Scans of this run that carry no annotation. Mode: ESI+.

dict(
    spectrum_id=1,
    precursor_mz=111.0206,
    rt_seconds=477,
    peakList=[(56.9653,5),(68.0499,4),(70.0656,4),(78.9994,12),(83.0611,6),(88.0045,100),(97.0098,26),(111.0202,5)]
)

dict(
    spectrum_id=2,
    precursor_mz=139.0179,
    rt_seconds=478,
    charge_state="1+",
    peakList=[(56.9654,100),(111.0920,5),(121.0399,11)]
)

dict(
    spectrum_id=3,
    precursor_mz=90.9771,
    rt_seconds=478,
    peakList=[(56.9653,9),(65.0391,11),(70.8808,11),(70.8842,8),(71.0687,7),(73.0846,100),(75.0566,7)]
)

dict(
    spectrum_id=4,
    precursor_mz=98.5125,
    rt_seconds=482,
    peakList=[(56.0501,9),(56.9655,100),(57.0455,6),(58.0659,5),(70.0657,28)]
)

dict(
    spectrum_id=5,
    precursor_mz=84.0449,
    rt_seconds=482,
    peakList=[(53.0030,2),(56.0502,30),(67.0548,2),(84.0448,100)]
)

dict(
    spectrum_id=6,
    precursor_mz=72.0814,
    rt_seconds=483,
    peakList=[(53.0392,1),(55.0185,3),(55.0549,21),(56.0502,1),(57.0580,6),(72.0813,100)]
)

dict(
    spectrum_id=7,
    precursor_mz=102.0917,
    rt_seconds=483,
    peakList=[(56.9655,100),(60.0450,5),(61.0078,7),(70.0131,38),(79.0183,42),(85.0287,11),(88.0235,8),(102.0916,8)]
)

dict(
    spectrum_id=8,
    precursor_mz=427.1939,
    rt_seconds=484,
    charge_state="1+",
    peakList=[(50.0495,1),(126.1260,2),(157.0071,1),(195.0625,7),(213.0723,11),(237.1099,11),(281.0978,2),(299.1081,7),(323.1452,16),(369.4187,2),(384.1066,2),(385.1459,2),(427.1927,100)]
)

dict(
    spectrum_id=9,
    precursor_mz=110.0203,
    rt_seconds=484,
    peakList=[(72.9375,5),(77.9992,51),(87.0044,100),(96.0096,5)]
)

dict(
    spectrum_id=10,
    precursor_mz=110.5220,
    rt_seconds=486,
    peakList=[(55.0549,4),(56.9654,4),(68.0501,5),(72.9376,6),(77.9992,51),(78.9993,10),(83.0496,4),(83.0607,6),(87.0044,100),(88.0045,99),(90.9480,5),(97.0098,20),(99.0137,5)]
)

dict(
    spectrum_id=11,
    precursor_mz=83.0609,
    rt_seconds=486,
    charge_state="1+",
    peakList=[(55.0549,5),(68.9579,3),(69.9590,20),(81.0517,4),(83.0607,100)]
)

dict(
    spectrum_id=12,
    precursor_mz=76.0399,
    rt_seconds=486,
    peakList=[(58.0294,31),(58.0658,64),(76.0397,100)]
)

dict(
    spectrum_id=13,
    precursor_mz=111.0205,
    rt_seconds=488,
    peakList=[(55.0548,4),(56.9654,4),(68.0501,5),(78.9993,12),(83.0608,6),(88.0045,100),(97.0097,23),(111.0203,5)]
)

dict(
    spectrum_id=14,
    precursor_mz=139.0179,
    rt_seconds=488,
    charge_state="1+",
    peakList=[(56.9655,100),(69.0703,4),(83.0495,12),(97.9917,5),(121.0396,15)]
)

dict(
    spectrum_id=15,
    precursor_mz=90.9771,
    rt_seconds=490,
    peakList=[(56.9653,7),(65.0391,10),(71.0997,11),(73.0845,100)]
)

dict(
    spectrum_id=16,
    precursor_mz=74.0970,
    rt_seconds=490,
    peakList=[(56.0501,11),(57.0341,5),(57.0454,2),(74.0969,100)]
)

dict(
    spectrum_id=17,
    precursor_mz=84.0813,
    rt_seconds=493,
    peakList=[(56.0501,45),(84.0811,100)]
)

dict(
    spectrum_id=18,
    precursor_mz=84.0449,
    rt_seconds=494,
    peakList=[(53.0028,2),(55.0549,2),(56.0501,33),(84.0447,100)]
)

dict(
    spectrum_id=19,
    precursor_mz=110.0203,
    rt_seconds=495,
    peakList=[(77.9992,47),(87.0044,100),(96.0095,5)]
)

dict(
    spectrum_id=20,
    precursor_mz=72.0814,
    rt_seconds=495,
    peakList=[(53.0391,1),(55.0185,2),(55.0549,22),(56.0501,1),(57.0579,6),(72.0812,100)]
)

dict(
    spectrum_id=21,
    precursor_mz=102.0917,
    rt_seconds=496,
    peakList=[(56.9655,100),(60.0450,5),(61.0080,6),(70.0131,36),(79.0184,41),(85.0289,13),(88.0234,9),(102.0917,11)]
)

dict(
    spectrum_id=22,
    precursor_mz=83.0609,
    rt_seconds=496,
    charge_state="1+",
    peakList=[(55.0548,17),(56.0502,4),(70.0390,27),(83.0607,100)]
)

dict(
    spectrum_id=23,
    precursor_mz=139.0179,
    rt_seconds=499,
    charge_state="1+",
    peakList=[(56.9655,100),(83.0497,6),(93.0701,7),(111.0556,5),(121.0400,21)]
)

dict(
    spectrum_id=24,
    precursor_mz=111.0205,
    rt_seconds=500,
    peakList=[(78.9993,13),(83.0608,6),(88.0046,100),(97.0098,20)]
)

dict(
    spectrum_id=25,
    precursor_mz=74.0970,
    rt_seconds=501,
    peakList=[(56.0501,13),(57.0341,6),(57.0454,2),(57.0704,1),(74.0969,100)]
)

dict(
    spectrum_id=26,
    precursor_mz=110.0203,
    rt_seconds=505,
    peakList=[(77.9992,51),(87.0044,100),(96.0095,5),(110.0200,5)]
)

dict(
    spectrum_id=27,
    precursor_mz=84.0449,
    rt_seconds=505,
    peakList=[(56.0501,30),(67.0547,2),(84.0448,100)]
)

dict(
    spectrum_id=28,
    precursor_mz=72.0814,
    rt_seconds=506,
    peakList=[(53.0393,1),(55.0185,3),(55.0549,24),(56.0501,1),(57.0580,7),(72.0813,100)]
)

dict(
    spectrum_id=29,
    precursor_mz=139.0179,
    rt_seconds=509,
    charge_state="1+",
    peakList=[(56.9655,100),(69.8989,16),(93.0449,4),(97.0648,4),(97.9914,4),(111.0919,4),(121.0395,15)]
)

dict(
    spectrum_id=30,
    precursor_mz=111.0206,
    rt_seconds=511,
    peakList=[(78.9993,11),(83.0609,6),(88.0045,100),(97.0098,22)]
)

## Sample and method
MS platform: Q Exactive Plus
Run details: run type: blank
Data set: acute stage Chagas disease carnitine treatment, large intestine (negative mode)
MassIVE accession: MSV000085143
